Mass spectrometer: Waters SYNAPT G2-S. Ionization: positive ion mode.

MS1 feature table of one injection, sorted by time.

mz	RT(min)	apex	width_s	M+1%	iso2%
297.181	6.27	3.7e3	21	-	-
429.171	6.27	3.4e3	25	-	-
303.157	6.27	3.3e3	33	-	-
107.086	6.27	3.0e3	29	-	-
135.080	6.27	2.9e3	46	-	-
177.164	6.27	2.8e3	41	-	-
325.198	6.27	2.7e3	53	-	-
480.185	6.27	2.5e3	34	-	-
215.142	6.27	2.1e3	29	-	-
173.132	6.27	1.9e3	66	-	-
305.185	6.27	1.8e3	78	-	-
295.186	6.27	1.7e3	29	-	-
203.179	6.27	1.3e3	34	-	-
571.271	6.27	1.3e3	29	-	-
428.277	6.27	1.3e3	25	-	-
199.111	6.27	1.2e3	34	-	-
207.138	6.27	1.2e3	82	-	-
283.171	6.33	3.1e3	33	-	-
149.133	6.33	3.1e3	70	-	-
109.101	6.33	3.1e3	70	-	-
499.213	6.33	1.6e3	33	-	-
267.195	6.33	1.2e3	25	-	-
189.090	6.41	3.4e3	53	-	-
231.138	6.41	3.3e3	46	-	-
118.065	6.41	3.2e3	66	-	-
249.184	6.41	3.2e3	17	-	-
171.117	6.41	2.0e3	63	-	-
399.270	6.41	1.7e3	50	-	-
213.164	6.41	1.7e3	63	-	-
177.054	6.41	1.6e3	29	-	-
335.147	6.41	1.6e3	24	-	-
342.227	6.47	3.2e3	17	-	-
204.086	6.47	3.0e3	50	-	-
353.246	6.47	2.6e3	36	-	-
201.163	6.47	1.3e3	78	-	-
371.258	6.47	1.1e3	58	-	-
251.179	6.55	3.7e3	29	-	-
481.203	6.55	3.6e3	25	-	-
449.176	6.55	3.5e3	17	-	-
275.200	6.55	3.3e3	17	-	-
145.101	6.55	3.1e3	66	-	-
555.274	6.55	2.7e3	29	-	-
337.163	6.55	2.4e3	41	-	-
409.218	6.55	2.3e3	75	-	-
237.184	6.55	2.2e3	45	-	-
187.111	6.55	2.0e3	71	-	-
375.176	6.55	2.0e3	46	-	-
323.183	6.55	1.9e3	75	-	-
147.080	6.55	1.9e3	73	-	-
173.096	6.55	1.8e3	58	-	-
321.241	6.55	1.8e3	38	-	-
273.184	6.55	1.8e3	50	-	-
309.166	6.55	1.7e3	62	-	-
353.192	6.55	1.7e3	58	-	-
232.996	6.55	1.1e3	17	-	-
159.080	6.55	1.0e3	66	-	-
315.194	6.55	1.0e3	58	-	-
378.225	6.55	8.5e2	24	-	-
135.117	6.61	3.6e3	50	-	-
247.169	6.61	3.6e3	38	-	-
137.060	6.61	3.5e3	38	-	-
239.163	6.61	2.4e3	50	-	-
302.142	6.61	2.3e3	29	-	-
161.059	6.61	1.9e3	63	-	-
361.198	6.61	1.5e3	41	-	-
333.204	6.61	1.4e3	50	-	-
319.151	6.61	1.3e3	37	-	-
446.287	6.70	3.1e3	24	-	-
215.105	6.70	2.8e3	54	-	-
263.163	6.70	2.7e3	58	-	-
333.167	6.70	1.1e3	46	-	-
437.212	6.76	3.4e3	21	-	-
193.122	6.76	3.0e3	66	-	-
309.204	6.76	2.8e3	42	-	-
175.075	6.76	2.7e3	21	-	-
147.117	6.76	2.6e3	80	-	-
157.050	6.76	2.1e3	29	-	-
553.259	6.76	1.9e3	34	-	-
451.155	6.76	1.8e3	33	-	-
305.175	6.76	1.5e3	65	-	-
353.229	6.76	1.3e3	45	-	-
483.218	6.82	2.7e3	41	-	-
318.172	6.82	2.6e3	41	-	-
589.298	6.82	2.0e3	29	-	-
121.065	6.82	1.8e3	71	-	-
163.112	6.82	1.6e3	75	-	-
386.288	6.90	3.4e3	20	-	-
393.223	6.90	2.3e3	61	-	-
205.122	6.90	2.0e3	22	-	-
175.148	6.90	1.7e3	94	-	-
465.207	6.90	1.6e3	32	-	-
377.229	6.90	1.4e3	49	-	-
425.213	6.90	1.2e3	34	-	-
273.146	6.90	1.2e3	54	-	-
209.154	6.90	1.0e3	25	-	-
337.198	6.90	9.1e2	29	-	-
414.268	6.90	8.4e2	36	-	-
339.267	6.96	2.9e3	25	-	-
391.208	6.96	1.7e3	51	-	-
349.198	6.96	1.7e3	20	-	-
347.182	6.96	1.4e3	53	-	-
539.280	6.96	1.2e3	29	-	-
335.184	6.96	1.1e3	29	-	-
343.186	6.96	1.0e3	20	-	-
549.338	6.96	8.2e2	17	-	-
435.197	7.04	3.3e3	17	-	-
381.259	7.04	2.9e3	22	-	-
455.223	7.04	2.1e3	22	-	-
243.210	7.04	1.5e3	29	-	-
335.219	7.04	1.5e3	20	-	-
427.229	7.04	1.2e3	20	-	-
215.179	7.04	1.2e3	36	-	-
531.218	7.04	9.3e2	17	-	-
375.213	7.04	9.3e2	34	-	-
331.188	7.04	9.1e2	65	-	-
351.214	7.04	7.3e2	29	-	-
291.157	7.10	1.6e3	54	-	-
323.258	7.10	9.9e2	15	-	-
379.243	7.18	3.0e3	32	-	-
463.191	7.18	1.8e3	49	-	-
303.231	7.18	1.2e3	20	-	-
397.307	7.18	1.2e3	20	-	-
125.987	7.18	9.4e2	44	-	-
471.255	7.24	3.1e3	12	-	-
467.224	7.24	2.3e3	32	-	-
469.203	7.24	2.0e3	12	-	-
140.068	7.24	1.4e3	57	-	-
203.180	7.24	1.4e3	49	-	-
493.239	7.29	4.8e2	40	-	-
491.220	7.29	4.5e2	32	-	-
383.166	7.37	1.6e3	12	-	-
517.237	7.37	5.2e2	21	-	-
236.938	7.37	4.0e2	25	-	-
195.087	7.37	3.9e2	84	-	-
271.187	7.43	3.2e3	12	-	-
395.166	7.43	2.9e3	24	-	-
359.182	7.43	2.2e3	21	-	-
469.239	7.43	2.1e3	20	-	-
305.172	7.51	6.4e2	36	-	-
419.202	7.51	4.6e2	28	-	-
261.130	7.51	4.1e2	84	-	-
237.148	7.57	2.1e3	16	-	-
405.223	7.57	1.5e3	25	-	-
149.024	7.57	1.3e3	20	-	-
495.257	7.57	6.4e2	20	-	-
285.143	7.57	5.6e2	25	-	-
142.990	7.57	3.0e2	68	-	-
233.078	7.57	2.8e2	28	-	-
343.187	7.65	2.6e3	23	-	-
449.249	7.65	1.5e3	15	-	-
497.265	7.65	7.5e2	20	-	-
143.959	7.65	6.0e2	28	-	-
321.241	7.65	5.0e2	31	-	-
251.127	7.71	2.4e3	20	-	-
289.179	7.71	1.4e3	16	-	-
397.182	7.71	8.0e2	23	-	-
464.280	7.71	7.8e2	28	48	-
257.136	7.71	2.6e2	64	-	-
112.967	7.76	3.2e2	72	-	-
293.172	7.76	3.2e2	40	-	-
350.253	7.84	2.0e3	28	-	-
286.309	7.84	9.9e2	21	-	-
245.881	7.84	3.0e2	20	-	-
119.957	7.84	2.8e2	68	-	-
141.961	7.84	1.5e2	25	-	-
379.244	7.90	1.3e3	16	-	-
110.009	7.90	1.9e2	23	-	-
329.208	7.98	1.0e3	23	-	-
184.891	7.98	4.1e2	31	-	-
311.220	7.98	2.7e2	20	-	-
135.969	7.98	1.9e2	28	-	-
115.964	8.04	2.8e3	128	-	-
337.234	8.04	2.3e3	15	-	-
305.209	8.04	2.0e3	13	-	-
249.183	8.04	1.1e3	41	-	-
242.285	8.04	6.4e2	28	-	-
273.168	8.04	3.1e2	64	-	-
179.142	8.04	2.0e2	28	-	-
359.214	8.04	1.9e2	31	-	-
307.188	8.12	1.8e3	15	-	-
429.239	8.12	4.2e2	68	-	-
118.975	8.12	2.4e2	48	-	-
158.096	8.12	2.1e2	51	-	-
259.166	8.17	1.1e3	24	-	-
414.299	8.17	8.5e2	23	-	-
165.991	8.17	6.9e2	118	-	-
140.962	8.17	3.4e2	48	-	-
134.069	8.17	3.1e2	36	-	-
200.202	8.17	2.4e2	20	-	-
315.178	8.17	2.0e2	31	-	-
335.123	8.17	1.6e2	31	-	-
100.510	8.23	8.4e2	93	-	-
194.117	8.23	7.6e2	88	-	-
182.961	8.23	4.0e2	61	-	-
239.088	8.23	3.6e2	41	-	-
137.964	8.23	3.2e2	48	-	-
351.212	8.31	5.4e2	20	-	-
385.177	8.31	4.4e2	31	-	-
215.888	8.31	4.1e2	71	-	-
193.132	8.31	3.1e2	44	-	-
321.237	8.31	2.3e2	28	-	-
226.158	8.31	1.8e2	44	-	-
100.957	8.37	3.7e3	133	9	16
124.964	8.37	2.2e3	109	-	-
133.064	8.37	1.5e3	220	-	-
117.960	8.37	1.1e3	146	-	-
385.174	8.37	5.1e2	36	-	-
236.167	8.37	5.0e2	56	-	-
201.073	8.37	4.4e2	44	-	-
101.964	8.37	4.3e2	59	-	-
133.975	8.37	3.8e2	68	-	-
105.954	8.37	3.1e2	44	-	-
133.930	8.37	1.6e2	28	-	-
126.960	8.44	1.0e3	105	-	-
436.343	8.44	8.1e2	33	-	-
184.887	8.44	7.6e2	81	-	-
145.954	8.44	4.8e2	31	-	-
104.954	8.44	2.8e2	44	-	-
243.883	8.50	5.2e2	49	-	-
280.096	8.50	5.1e2	13	-	-
116.972	8.50	4.2e2	71	-	-
581.323	8.50	3.9e2	25	-	-
132.056	8.50	3.8e2	48	-	-
661.379	8.50	3.5e2	28	-	-
152.023	8.50	2.6e2	16	-	-
326.378	8.58	1.8e3	44	-	-
263.199	8.58	1.3e3	15	-	-
185.115	8.58	4.5e2	31	-	-
149.083	8.58	2.9e2	28	-	-
162.102	8.58	2.0e2	25	-	-
141.983	8.64	2.7e3	120	-	-
199.179	8.64	5.1e2	31	-	-
174.090	8.64	4.6e2	35	-	-
125.082	8.64	4.6e2	76	-	-
200.861	8.64	3.5e2	31	-	-
614.361	8.78	3.5e3	17	-	-
395.239	8.78	2.0e3	25	-	-
140.994	8.78	5.9e2	68	-	-
177.113	8.84	1.5e3	22	-	-
133.086	8.84	1.1e3	20	-	-
254.142	8.84	7.2e2	20	-	-
667.402	8.92	3.7e3	17	-	-
174.127	8.92	1.7e3	29	-	-
277.214	8.92	1.4e3	25	-	-
658.382	8.92	8.6e2	32	-	-
243.885	8.92	5.8e2	125	-	-
734.439	9.06	1.8e3	20	-	-
541.311	9.06	1.6e3	29	-	-
756.451	9.06	1.4e3	17	-	-
633.368	9.06	7.0e2	29	-	-
291.230	9.12	1.2e3	32	-	-
662.448	9.12	9.9e2	15	-	-
321.239	9.12	8.4e2	29	-	-
118.065	9.12	6.2e2	36	-	-
550.430	9.17	2.3e3	29	-	-
363.250	9.17	1.5e3	17	-	-
620.441	9.17	4.9e2	32	-	-
156.042	9.17	4.8e2	29	-	-
174.090	9.17	3.9e2	57	-	-
492.296	9.25	1.9e3	12	-	-
368.423	9.25	1.3e3	13	-	-
311.125	9.31	2.5e3	21	-	-
327.099	9.31	1.3e3	21	-	-
399.213	9.31	9.9e2	21	-	-
315.229	9.31	5.6e2	28	-	-
359.104	9.31	5.5e2	24	-	-
663.463	9.31	4.4e2	28	-	-
667.391	9.31	3.8e2	36	-	-
535.322	9.39	2.1e3	13	-	-
487.358	9.39	1.3e3	24	-	-
305.244	9.39	1.2e3	25	-	-
531.383	9.39	9.7e2	20	-	-
343.129	9.39	8.6e2	28	-	-
622.468	9.39	7.0e2	17	-	-
374.302	9.39	6.3e2	17	-	-
236.167	9.39	6.1e2	116	-	-
153.066	9.39	3.6e2	50	-	-
577.243	9.39	3.5e2	121	-	-
385.291	9.45	3.1e3	17	-	-
443.332	9.45	1.8e3	24	-	-
144.102	9.45	1.5e3	96	-	-
152.022	9.45	5.6e2	81	-	-
239.088	9.45	4.8e2	20	-	-
366.137	9.45	4.3e2	88	-	-
114.092	9.45	4.1e2	84	-	-
304.298	9.45	3.0e2	89	-	-
373.232	9.53	3.3e3	12	-	-
403.245	9.53	1.9e3	15	-	-
389.206	9.53	1.8e3	12	-	-
351.251	9.53	1.6e3	28	-	-
705.130	9.53	1.6e3	28	50	57
445.166	9.53	9.6e2	25	-	-
398.241	9.53	6.6e2	73	-	-
156.042	9.53	5.1e2	40	-	-
333.152	9.53	4.9e2	33	-	-
242.847	9.53	3.7e2	37	-	-
427.208	9.53	3.6e2	28	-	-
352.102	9.53	3.4e2	140	-	-
141.067	9.53	3.0e2	40	-	-
188.118	9.53	2.8e2	93	-	-
735.515	9.53	2.4e2	28	-	-
371.255	9.59	2.5e3	20	-	-
399.307	9.59	2.4e3	32	-	-
184.889	9.59	2.2e3	61	16	-
427.244	9.59	1.8e3	17	-	-
200.863	9.59	1.5e3	65	-	-
187.126	9.59	1.2e3	85	-	-
405.172	9.59	1.1e3	93	-	-
684.201	9.59	9.9e2	28	-	-
319.260	9.59	8.1e2	20	-	-
685.200	9.59	8.0e2	28	-	-
268.850	9.59	6.8e2	101	-	-
377.178	9.59	4.1e2	76	-	-
274.796	9.59	3.9e2	28	-	-
120.081	9.59	3.4e2	33	-	-
182.057	9.59	3.4e2	135	-	-
362.761	9.59	3.1e2	33	-	-
171.149	9.65	2.0e3	237	-	-
138.055	9.65	1.5e3	80	-	-
339.250	9.65	9.0e2	20	-	-
207.111	9.65	8.8e2	109	-	-
241.178	9.65	7.6e2	33	-	-
220.112	9.65	6.6e2	57	-	-
137.071	9.65	6.2e2	68	-	-
336.836	9.65	5.9e2	56	-	-
236.997	9.65	4.8e2	48	-	-
320.862	9.65	4.4e2	61	-	-
285.130	9.65	4.2e2	116	-	-
280.096	9.65	4.1e2	85	-	-
391.281	9.65	3.2e2	28	-	-
725.293	9.65	2.4e2	33	-	-
413.286	9.73	2.3e3	33	-	-
224.029	9.73	1.2e3	120	-	-
369.259	9.73	8.1e2	20	-	-
427.303	9.73	7.6e2	21	-	-
252.876	9.73	5.5e2	56	-	-
316.761	9.73	4.6e2	60	-	-
368.873	9.73	4.5e2	43	-	-
258.821	9.73	4.1e2	52	-	-
402.356	9.73	3.6e2	37	-	-
180.065	9.73	2.1e2	25	-	-
313.164	9.73	1.9e2	32	-	-
114.066	9.79	1.7e3	100	-	-
261.131	9.79	9.1e2	53	-	-
109.077	9.79	7.8e2	28	-	-
233.076	9.79	6.9e2	68	-	-
136.022	9.79	5.6e2	43	-	-
284.815	9.79	5.2e2	28	-	-
401.141	9.79	5.0e2	84	-	-
471.326	9.79	4.9e2	16	-	-
533.218	9.79	4.6e2	101	-	-
331.205	9.79	4.5e2	77	-	-
289.070	9.79	4.4e2	56	-	-
161.107	9.79	3.7e2	28	-	-
134.096	9.79	2.9e2	28	-	-
200.119	9.79	2.5e2	28	-	-
341.244	9.86	1.4e3	20	-	-
216.837	9.86	1.1e3	76	-	-
337.104	9.86	7.5e2	64	-	-
232.810	9.86	6.3e2	56	-	-
227.127	9.86	5.5e2	73	-	-
284.823	9.86	5.0e2	56	-	-
300.787	9.86	4.8e2	37	-	-
436.857	9.86	4.6e2	76	-	-
250.177	9.86	4.5e2	37	-	-
399.250	9.86	4.4e2	32	-	-
290.076	9.86	4.3e2	52	-	-
204.124	9.86	3.2e2	45	-	-
160.087	9.86	2.0e2	16	-	-
215.125	9.92	2.5e3	232	16	-
273.094	9.92	2.2e3	247	-	-
361.146	9.92	1.6e3	153	-	-
301.074	9.92	1.6e3	264	26	-
230.143	9.92	8.8e2	88	-	-
333.149	9.92	5.9e2	64	-	-
229.068	9.92	5.5e2	136	-	-
189.114	9.92	4.8e2	176	-	-
135.003	9.92	4.3e2	116	-	-
167.080	9.92	3.6e2	120	-	-
164.128	9.92	3.2e2	88	-	-
457.349	10.00	2.3e3	23	-	-
385.271	10.00	2.2e3	20	-	-
315.178	10.00	8.1e2	53	-	-
247.166	10.00	5.8e2	56	-	-
215.089	10.00	5.5e2	176	-	-
368.775	10.00	5.2e2	36	-	-
313.159	10.00	2.9e2	36	-	-
420.884	10.00	2.5e2	37	-	-
540.796	10.00	2.2e2	36	-	-
421.200	10.00	2.0e2	36	-	-
171.099	10.06	1.6e3	236	-	-
377.208	10.06	1.4e3	16	-	-
289.124	10.06	1.1e3	28	-	-
261.109	10.06	1.0e3	173	-	-
176.118	10.06	9.7e2	28	-	-
136.049	10.06	4.6e2	68	-	-
285.204	10.06	4.4e2	112	-	-
229.106	10.06	4.2e2	71	-	-
199.095	10.06	3.8e2	76	-	-
259.152	10.06	3.3e2	45	-	-
